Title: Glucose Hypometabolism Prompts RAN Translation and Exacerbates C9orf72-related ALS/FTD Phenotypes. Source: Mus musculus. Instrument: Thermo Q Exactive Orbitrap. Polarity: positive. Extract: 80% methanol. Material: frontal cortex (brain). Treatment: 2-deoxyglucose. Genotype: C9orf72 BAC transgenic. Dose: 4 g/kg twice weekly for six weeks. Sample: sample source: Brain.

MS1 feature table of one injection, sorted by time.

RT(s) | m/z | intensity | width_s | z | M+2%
717 | 188.127 | 2.7e4 | 10 | - | -
718 | 253.007 | 2.1e5 | 16 | - | -
718 | 261.118 | 1.7e5 | 13 | - | -
718 | 527.078 | 7.1e4 | 12 | - | -
718 | 198.086 | 4.3e4 | 5 | - | -
718 | 320.073 | 3.6e4 | 7 | - | -
719 | 244.057 | 2.7e5 | 12 | - | -
719 | 250.046 | 2.4e5 | 11 | - | -
719 | 226.047 | 1.6e5 | 12 | - | -
719 | 238.091 | 1.4e5 | 19 | - | -
719 | 346.125 | 1.0e5 | 11 | - | -
719 | 392.094 | 7.0e4 | 10 | - | -
719 | 208.036 | 5.5e4 | 10 | - | -
719 | 368.049 | 5.0e4 | 7 | - | -
719 | 399.043 | 4.7e4 | 6 | - | -
719 | 324.044 | 4.6e4 | 10 | - | -
719 | 132.113 | 4.5e4 | 10 | - | -
720 | 232.036 | 2.9e5 | 12 | - | -
720 | 111.044 | 2.8e5 | 13 | - | -
720 | 176.045 | 1.8e5 | 10 | - | -
720 | 701.095 | 1.8e5 | 12 | - | -
720 | 255.063 | 1.5e5 | 10 | - | -
720 | 148.054 | 1.4e5 | 18 | - | -
720 | 206.065 | 1.3e5 | 12 | - | -
720 | 378.078 | 1.1e5 | 10 | - | -
720 | 140.994 | 8.7e4 | 12 | - | -
720 | 230.101 | 7.2e4 | 13 | - | -
720 | 408.041 | 6.8e4 | 12 | - | -
720 | 134.050 | 6.8e4 | 14 | - | -
720 | 272.979 | 6.7e4 | 12 | - | -
720 | 127.050 | 6.2e4 | 363 | - | -
720 | 126.091 | 5.5e4 | 348 | - | -
720 | 134.049 | 5.0e4 | 12 | - | -
720 | 163.015 | 4.2e4 | 10 | - | -
720 | 182.081 | 3.8e4 | 54 | - | -
720 | 173.128 | 3.8e4 | 28 | - | -
722 | 245.041 | 3.4e5 | 13 | - | -
722 | 317.073 | 2.7e5 | 11 | - | -
722 | 250.091 | 1.6e5 | 11 | - | -
722 | 122.027 | 1.3e5 | 18 | - | -
